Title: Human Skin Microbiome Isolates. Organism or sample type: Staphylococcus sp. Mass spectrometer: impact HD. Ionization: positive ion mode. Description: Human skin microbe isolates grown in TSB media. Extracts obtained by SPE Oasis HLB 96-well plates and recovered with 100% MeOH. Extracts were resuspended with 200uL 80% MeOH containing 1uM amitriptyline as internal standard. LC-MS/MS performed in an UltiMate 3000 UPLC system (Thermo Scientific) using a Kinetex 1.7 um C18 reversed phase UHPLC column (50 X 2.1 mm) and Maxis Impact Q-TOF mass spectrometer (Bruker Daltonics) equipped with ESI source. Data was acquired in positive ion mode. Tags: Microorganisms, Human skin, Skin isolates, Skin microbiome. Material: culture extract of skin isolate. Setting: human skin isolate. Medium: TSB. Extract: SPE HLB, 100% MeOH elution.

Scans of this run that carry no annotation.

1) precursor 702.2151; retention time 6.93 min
	223.0458/42
	225.0261/16
	284.9956/31
	299.0497/34
	355.0599/100
	356.0623/44
	357.0598/20
	359.0187/44
	371.0923/22
	429.0829/20

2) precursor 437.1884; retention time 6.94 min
	229.1345/6
	303.1090/8
	435.1795/5
	435.2282/7
	435.2635/6
	437.1874/100

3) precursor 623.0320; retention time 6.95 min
	331.9442/11
	393.9628/22
	413.9703/16
	415.9663/15
	455.9827/20
	475.9895/25
	477.9852/40
	540.0035/100
	558.0157/32
	623.0315/85

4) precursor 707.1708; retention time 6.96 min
	91.0235/5
	225.0282/5
	299.0499/8
	355.0590/9
	356.0605/7
	357.0583/12
	359.0168/5
	361.0167/5
	705.3481/4
	707.1718/100

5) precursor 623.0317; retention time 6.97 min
	331.9435/13
	393.9640/24
	413.9705/16
	415.9665/14
	455.9821/20
	475.9904/24
	477.9858/39
	540.0042/100
	558.0150/34
	623.0326/78

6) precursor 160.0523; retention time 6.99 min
	115.0247/17
	117.0278/8
	120.0266/6
	130.0382/100
	131.0444/7
	132.0540/25
	142.0424/7
	143.0470/14
	158.0336/6
	160.0518/35

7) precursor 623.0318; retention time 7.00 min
	331.9439/14
	393.9632/25
	413.9702/17
	415.9657/15
	455.9809/21
	475.9883/23
	477.9846/39
	540.0035/100
	558.0153/33
	623.0315/81

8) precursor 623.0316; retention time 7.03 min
	331.9435/15
	393.9635/25
	413.9718/16
	415.9667/13
	455.9826/22
	475.9902/24
	477.9852/40
	540.0040/100
	558.0136/34
	623.0317/90

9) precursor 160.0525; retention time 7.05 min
	103.0243/6
	115.0236/13
	117.0276/16
	120.0280/7
	130.0380/100
	131.0452/5
	132.0539/18
	142.0389/8
	143.0478/22
	160.0511/29

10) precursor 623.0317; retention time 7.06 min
	331.9430/12
	393.9638/25
	413.9706/14
	415.9658/16
	455.9832/22
	475.9898/21
	477.9848/42
	540.0038/100
	558.0139/35
	623.0319/80

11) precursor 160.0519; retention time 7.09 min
	115.0245/23
	117.0288/12
	120.0279/6
	130.0371/100
	131.0430/13
	132.0535/17
	142.0375/5
	143.0469/34
	160.0518/28

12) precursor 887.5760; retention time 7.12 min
	283.0026/2
	299.2445/1
	645.3458/9
	646.3578/2
	647.3629/1
	887.5751/100

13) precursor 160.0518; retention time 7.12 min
	115.0253/18
	117.0277/14
	120.0280/5
	130.0377/100
	131.0434/8
	132.0533/25
	142.0394/7
	143.0463/20
	158.0380/5
	160.0527/30

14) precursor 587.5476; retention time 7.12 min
	437.1845/11
	558.0152/7
	584.2858/3
	585.4116/4
	586.0472/2
	587.5465/100

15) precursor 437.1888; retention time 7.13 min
	209.0626/5
	229.1360/12
	267.1046/5
	303.1103/6
	435.2020/6
	437.1870/100

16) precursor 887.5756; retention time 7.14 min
	283.0074/3
	381.2885/2
	552.3684/2
	645.3461/9
	646.3480/3
	887.5762/100

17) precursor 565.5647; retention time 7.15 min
	281.2827/18
	282.2661/100
	283.2678/19
	284.2780/11
	299.2938/20
	309.3167/19
	310.2990/100
	311.2996/28
	327.3237/11
	565.5622/10

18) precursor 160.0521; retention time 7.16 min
	115.0254/25
	117.0278/19
	130.0376/100
	131.0444/10
	132.0535/27
	142.0397/7
	143.0466/36
	158.0351/5
	160.0531/25

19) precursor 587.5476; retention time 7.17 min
	80.9122/1
	267.1098/1
	437.1880/3
	549.4647/1
	558.0198/3
	584.3124/2
	585.4462/2
	586.0468/2
	587.5474/100

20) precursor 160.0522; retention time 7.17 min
	115.0255/18
	117.0265/9
	130.0382/100
	131.0412/10
	132.0525/20
	142.0374/5
	143.0472/25
	144.0548/5
	160.0521/35

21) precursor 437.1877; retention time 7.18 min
	183.1264/7
	211.1219/6
	229.1380/7
	267.0930/8
	435.2594/8
	437.1889/100

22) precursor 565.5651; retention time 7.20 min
	281.2820/13
	282.2660/99
	283.2681/22
	299.2925/18
	309.3135/16
	310.2996/100
	311.3018/20
	327.3267/18
	328.3273/5
	565.5652/8

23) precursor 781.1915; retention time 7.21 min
	184.0520/22
	299.0471/11
	300.0521/10
	301.0489/9
	355.0578/17
	356.0599/10
	357.0594/16
	359.0207/8
	373.0828/7
	781.1913/100

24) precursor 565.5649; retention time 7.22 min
	281.2819/18
	282.2667/94
	283.2684/21
	299.2941/14
	309.3156/16
	310.2998/100
	311.3017/27
	327.3261/21
	328.3322/5
	565.5612/5

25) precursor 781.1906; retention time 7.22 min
	184.0522/21
	223.0462/8
	299.0481/12
	300.0496/7
	301.0466/7
	355.0598/18
	356.0618/13
	357.0576/14
	359.0177/8
	781.1907/100

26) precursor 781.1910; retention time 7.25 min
	184.0514/11
	223.0455/8
	299.0500/13
	355.0594/17
	356.0624/17
	357.0588/18
	359.0207/8
	360.0199/7
	361.0179/7
	781.1905/100

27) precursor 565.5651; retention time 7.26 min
	281.2824/16
	282.2655/89
	283.2695/22
	299.2927/19
	309.3166/17
	310.2997/100
	311.3017/26
	327.3261/20
	328.3277/6
	565.5601/5

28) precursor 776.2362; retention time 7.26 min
	223.0470/21
	225.0260/15
	284.9954/27
	299.0476/50
	355.0609/100
	356.0614/31
	357.0582/24
	359.0181/33
	371.0915/24
	429.0809/19

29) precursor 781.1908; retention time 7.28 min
	184.0517/14
	223.0470/8
	299.0487/9
	301.0483/8
	355.0602/15
	356.0597/17
	357.0588/19
	359.0204/7
	361.0172/8
	781.1900/100

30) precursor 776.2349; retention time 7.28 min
	223.0456/30
	284.9952/22
	299.0494/45
	355.0600/100
	356.0622/43
	357.0585/20
	359.0191/40
	360.0192/14
	371.0917/28
	429.0814/13

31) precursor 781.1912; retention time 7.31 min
	184.0508/24
	223.0490/7
	225.0276/9
	284.9927/8
	299.0511/9
	355.0601/17
	356.0637/12
	357.0563/17
	361.0154/9
	781.1890/100

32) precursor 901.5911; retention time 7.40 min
	184.8674/3
	236.9257/2
	645.3491/4
	901.5916/100

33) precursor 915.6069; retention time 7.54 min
	299.2603/2
	327.2852/2
	328.2815/3
	645.3436/6
	646.3643/2
	647.3510/2
	673.3793/4
	855.2053/2
	915.6065/100

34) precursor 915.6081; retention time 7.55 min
	645.3496/4
	646.3478/5
	673.3831/3
	855.2177/3
	915.6071/100

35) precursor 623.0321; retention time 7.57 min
	331.9437/13
	393.9639/21
	413.9712/15
	415.9679/13
	455.9836/19
	475.9890/24
	477.9853/36
	540.0040/100
	558.0146/30
	623.0317/78

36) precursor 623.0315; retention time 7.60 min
	331.9448/15
	393.9635/24
	413.9714/15
	415.9680/15
	455.9824/21
	475.9891/23
	477.9848/37
	540.0038/100
	558.0157/35
	623.0319/84

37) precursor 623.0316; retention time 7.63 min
	331.9427/16
	393.9635/24
	413.9700/15
	415.9663/14
	455.9832/23
	475.9911/23
	477.9850/41
	540.0027/100
	558.0150/32
	623.0317/85

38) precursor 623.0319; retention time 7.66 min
	331.9432/12
	393.9633/24
	413.9704/16
	415.9657/17
	455.9827/22
	475.9905/25
	477.9848/37
	540.0034/100
	558.0153/34
	623.0312/83

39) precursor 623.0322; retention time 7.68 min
	331.9442/13
	393.9642/24
	413.9692/19
	415.9656/14
	455.9819/21
	475.9893/25
	477.9846/41
	540.0043/100
	558.0146/31
	623.0307/89

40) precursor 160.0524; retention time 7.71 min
	115.0254/14
	116.0184/5
	117.0284/12
	130.0374/100
	132.0534/26
	142.0422/5
	143.0462/14
	158.0370/7
	160.0529/18

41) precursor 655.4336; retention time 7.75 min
	255.1180/5
	311.2829/4
	417.2360/3
	443.2872/4
	445.2676/35
	446.2682/8
	460.2920/83
	461.2947/34
	462.3003/6
	655.4318/100

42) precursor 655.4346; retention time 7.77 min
	244.1109/3
	443.2810/4
	445.2685/32
	446.2688/6
	460.2902/97
	461.2975/31
	462.2930/3
	478.2992/3
	653.2694/3
	655.4324/100

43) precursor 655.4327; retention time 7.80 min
	80.9162/3
	226.9350/3
	244.1164/6
	297.2602/4
	445.2654/25
	446.2711/13
	460.2905/79
	461.2953/31
	462.2946/7
	655.4324/100

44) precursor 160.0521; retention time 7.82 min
	115.0243/9
	117.0295/21
	130.0373/100
	131.0464/7
	132.0532/25
	133.0233/5
	143.0461/26
	158.0362/6
	160.0517/38

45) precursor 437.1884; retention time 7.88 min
	123.0135/7
	229.1374/8
	267.0920/7
	435.2021/6
	435.2988/5
	437.1891/100

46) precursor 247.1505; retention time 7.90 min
	105.0380/1
	107.0293/11
	120.0528/6
	124.0592/100
	125.0644/4
	148.0621/26
	154.0482/3
	165.0906/8
	189.0910/3

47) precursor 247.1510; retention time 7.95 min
	83.0265/4
	98.0315/2
	107.0308/12
	120.0522/4
	124.0590/100
	125.0601/4
	148.0616/19
	149.0635/2
	154.0475/4
	165.0899/13

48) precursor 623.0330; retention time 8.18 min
	331.9447/14
	393.9631/28
	413.9717/16
	415.9667/15
	455.9836/23
	475.9903/24
	477.9836/44
	540.0031/99
	558.0143/32
	623.0315/100

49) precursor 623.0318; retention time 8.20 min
	331.9436/17
	393.9620/29
	413.9714/14
	415.9636/14
	455.9836/19
	475.9928/25
	477.9865/42
	540.0042/100
	558.0136/38
	623.0314/88

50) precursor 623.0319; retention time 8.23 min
	351.9521/10
	393.9626/26
	413.9704/12
	415.9659/12
	455.9822/17
	475.9892/23
	477.9869/37
	540.0048/100
	558.0139/34
	623.0319/85

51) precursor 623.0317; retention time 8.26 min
	331.9456/15
	393.9628/21
	413.9684/10
	455.9825/20
	475.9893/23
	477.9853/42
	540.0037/100
	541.0070/11
	558.0154/41
	623.0300/91

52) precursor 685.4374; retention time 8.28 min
	685.4370/100

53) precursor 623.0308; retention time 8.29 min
	289.9302/11
	331.9433/12
	393.9626/23
	413.9688/12
	455.9831/21
	475.9900/20
	477.9837/39
	540.0028/100
	558.0126/34
	623.0320/88

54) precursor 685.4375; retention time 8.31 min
	685.4377/100

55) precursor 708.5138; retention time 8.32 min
	439.1987/16
	495.2628/94
	496.2661/29
	551.3292/100
	552.3286/52
	553.3320/10
	607.3910/87
	608.3945/45
	663.4565/68
	664.4612/34

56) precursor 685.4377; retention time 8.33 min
	685.4371/100

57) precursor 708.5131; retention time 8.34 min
	439.1988/20
	495.2625/98
	496.2651/35
	551.3259/100
	552.3293/35
	607.3912/77
	608.3962/49
	663.4559/64
	664.4614/32
	665.4610/10

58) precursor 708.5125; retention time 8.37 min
	439.1982/17
	495.2624/83
	496.2642/26
	551.3264/100
	552.3293/35
	553.3347/8
	607.3899/76
	608.3909/32
	663.4536/62
	664.4547/22

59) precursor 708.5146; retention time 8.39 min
	439.1993/18
	495.2625/92
	496.2665/33
	551.3282/93
	552.3326/45
	607.3907/100
	608.3925/52
	663.4546/62
	664.4568/33
	665.4597/13

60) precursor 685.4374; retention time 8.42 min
	685.4375/100

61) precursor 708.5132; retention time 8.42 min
	439.1984/28
	495.2632/100
	496.2645/32
	551.3262/100
	552.3326/43
	553.3311/9
	607.3911/93
	608.3926/38
	663.4541/69
	664.4587/39

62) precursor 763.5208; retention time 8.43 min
	101.0403/100
	102.0417/5
	102.0978/5
	158.9396/5
	495.2643/13
	551.3321/7
	552.3326/4
	607.3883/12
	608.3978/7
	663.4567/8

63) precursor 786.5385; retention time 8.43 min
	105.0394/45
	122.0683/39
	124.0593/100
	495.2623/46
	551.3259/49
	552.3313/17
	607.3918/43
	608.3919/20
	663.4560/36
	664.4598/24

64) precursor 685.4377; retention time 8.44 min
	685.4376/100

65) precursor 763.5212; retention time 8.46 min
	98.0402/4
	101.0399/100
	102.0402/9
	102.0975/8
	198.9506/4
	551.3286/15
	552.3388/4
	607.3910/10
	608.3961/4
	664.4658/5

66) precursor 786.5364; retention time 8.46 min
	105.0396/27
	122.0686/24
	124.0591/100
	495.2636/36
	551.3264/43
	552.3292/15
	607.3950/45
	608.3913/21
	663.4594/26
	664.4586/12

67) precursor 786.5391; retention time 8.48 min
	105.0395/35
	122.0681/50
	124.0590/100
	495.2626/38
	551.3259/50
	552.3300/27
	607.3906/56
	608.3948/26
	663.4518/43
	664.4611/23

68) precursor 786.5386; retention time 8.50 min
	105.0391/33
	122.0678/25
	124.0594/100
	495.2641/27
	496.2649/12
	551.3245/33
	607.3903/30
	608.3900/22
	663.4548/26
	664.4595/19

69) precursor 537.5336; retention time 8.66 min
	90.9446/5
	158.9381/5
	256.2487/6
	281.2815/15
	282.2661/100
	283.2683/22
	299.2938/15
	300.3016/3
	311.2842/4
	537.5364/3

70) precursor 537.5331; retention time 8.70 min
	158.9403/6
	226.9326/7
	256.2488/8
	281.2829/16
	282.2662/100
	283.2692/30
	284.2815/11
	299.2942/18
	311.2842/7
	535.3262/6

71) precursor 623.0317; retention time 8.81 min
	331.9432/16
	351.9483/14
	393.9609/20
	413.9686/21
	455.9836/24
	475.9901/28
	477.9844/28
	540.0038/98
	558.0107/28
	623.0305/100

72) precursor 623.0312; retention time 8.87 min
	331.9426/15
	393.9677/21
	413.9713/10
	415.9655/17
	455.9825/20
	475.9902/20
	477.9825/61
	540.0041/100
	558.0167/26
	623.0322/83

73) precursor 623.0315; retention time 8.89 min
	289.9299/12
	331.9425/14
	393.9619/16
	413.9723/9
	455.9835/18
	475.9866/24
	477.9850/34
	540.0043/100
	558.0179/29
	623.0307/76

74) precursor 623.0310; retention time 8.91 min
	331.9407/11
	393.9629/19
	413.9710/16
	415.9655/15
	455.9783/14
	475.9882/24
	477.9875/40
	540.0047/100
	558.0139/38
	623.0344/100

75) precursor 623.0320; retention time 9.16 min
	331.9420/12
	393.9622/21
	413.9704/17
	415.9670/13
	455.9795/18
	475.9877/21
	477.9853/41
	540.0026/100
	558.0164/30
	623.0307/95

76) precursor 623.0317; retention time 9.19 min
	331.9434/12
	393.9644/19
	413.9680/12
	415.9633/12
	455.9820/20
	475.9910/17
	477.9849/32
	540.0045/100
	558.0139/26
	623.0312/74

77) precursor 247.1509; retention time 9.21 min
	65.9964/2
	83.0263/4
	107.0302/11
	124.0589/100
	125.0614/7
	148.0618/25
	149.0656/2
	165.0897/7
	189.0921/2

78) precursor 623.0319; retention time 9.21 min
	331.9437/13
	393.9654/17
	413.9705/15
	415.9670/9
	455.9826/19
	475.9894/21
	477.9844/28
	540.0035/100
	558.0151/32
	623.0329/85

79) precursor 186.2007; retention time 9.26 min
	74.0596/13
	142.1317/12
	162.9717/5
	184.0741/7
	186.2004/100

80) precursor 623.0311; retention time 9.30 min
	331.9448/12
	351.9501/9
	393.9627/22
	415.9660/14
	455.9837/18
	475.9889/21
	477.9846/36
	540.0052/100
	558.0167/28
	623.0341/78

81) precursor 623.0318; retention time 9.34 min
	331.9432/14
	393.9631/26
	413.9709/20
	415.9654/13
	455.9824/22
	475.9909/21
	477.9853/42
	540.0041/100
	558.0146/35
	623.0309/85

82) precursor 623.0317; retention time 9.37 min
	331.9428/16
	393.9637/22
	413.9700/14
	415.9652/18
	455.9853/20
	475.9888/26
	477.9861/38
	540.0045/100
	558.0160/34
	623.0326/84

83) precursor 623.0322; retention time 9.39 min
	331.9433/13
	393.9626/28
	413.9713/16
	415.9669/12
	455.9825/24
	475.9892/22
	477.9855/39
	540.0040/100
	558.0150/34
	623.0317/86

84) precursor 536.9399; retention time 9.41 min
	70.0283/40
	84.0469/21
	129.0748/31
	136.0479/17
	169.1100/22
	197.1085/17
	217.1145/17
	226.1383/35
	263.1252/100
	264.1285/18

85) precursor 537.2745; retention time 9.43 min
	70.0285/33
	120.0526/21
	129.0748/29
	169.1107/30
	197.1084/22
	226.1367/22
	240.1185/21
	245.1105/17
	263.1247/100
	389.1742/16

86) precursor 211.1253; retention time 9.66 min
	70.0292/83
	86.0621/26
	98.0283/54
	114.0626/35
	122.9949/24
	138.1013/68
	153.0415/30
	154.0492/100
	183.1277/36
	211.1239/87

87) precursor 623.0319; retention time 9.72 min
	331.9451/12
	393.9626/24
	413.9691/14
	415.9663/13
	455.9823/21
	475.9897/25
	477.9853/38
	540.0036/100
	558.0143/36
	623.0314/87

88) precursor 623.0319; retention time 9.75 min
	331.9427/13
	393.9634/24
	413.9695/16
	415.9664/14
	455.9833/19
	475.9890/22
	477.9849/43
	540.0036/100
	558.0147/33
	623.0313/86

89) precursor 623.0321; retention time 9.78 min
	331.9435/14
	393.9633/25
	413.9695/15
	415.9664/16
	455.9832/23
	475.9899/23
	477.9853/40
	540.0037/100
	558.0145/34
	623.0317/83

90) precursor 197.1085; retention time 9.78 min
	70.0295/29
	72.0457/23
	98.0277/39
	124.0841/40
	132.9316/40
	141.1130/19
	150.9438/27
	154.0492/100
	169.1103/20
	197.1087/35

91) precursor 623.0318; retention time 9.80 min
	331.9430/13
	393.9633/22
	413.9706/16
	415.9656/13
	455.9818/19
	475.9888/24
	477.9852/36
	540.0038/100
	558.0152/32
	623.0316/92

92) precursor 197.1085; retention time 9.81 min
	70.0287/35
	98.0287/50
	124.0842/47
	132.9309/30
	142.9288/19
	150.9439/30
	153.0418/22
	154.0491/100
	169.1093/23
	197.1084/50

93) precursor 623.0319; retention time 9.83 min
	331.9440/12
	393.9634/23
	413.9706/16
	415.9667/12
	455.9832/20
	475.9897/23
	477.9852/40
	540.0038/100
	558.0146/33
	623.0312/83

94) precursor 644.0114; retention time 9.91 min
	72.0457/5
	155.0552/5
	171.0554/7
	197.1100/7
	197.9758/5
	211.1262/15
	622.0297/9
	644.0084/100

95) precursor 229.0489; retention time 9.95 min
	104.9822/26
	106.9781/44
	116.9829/30
	122.9944/47
	124.9918/88
	134.9961/100
	136.9930/61
	161.0161/29
	173.0164/31
	209.0414/48

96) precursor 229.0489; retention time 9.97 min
	106.9788/33
	116.9833/39
	122.9954/52
	124.9903/74
	134.9964/100
	136.9940/36
	155.0049/35
	161.0163/43
	173.0143/25
	209.0395/35

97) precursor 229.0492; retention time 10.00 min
	106.9775/42
	116.9839/50
	122.9947/56
	124.9915/83
	134.9970/100
	136.9924/63
	155.0054/28
	161.0159/40
	173.0180/34
	209.0396/34

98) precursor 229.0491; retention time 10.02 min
	106.9782/37
	116.9832/44
	122.9943/68
	124.9907/87
	134.9955/100
	136.9920/47
	155.0049/44
	161.0150/47
	173.0161/37
	209.0410/49
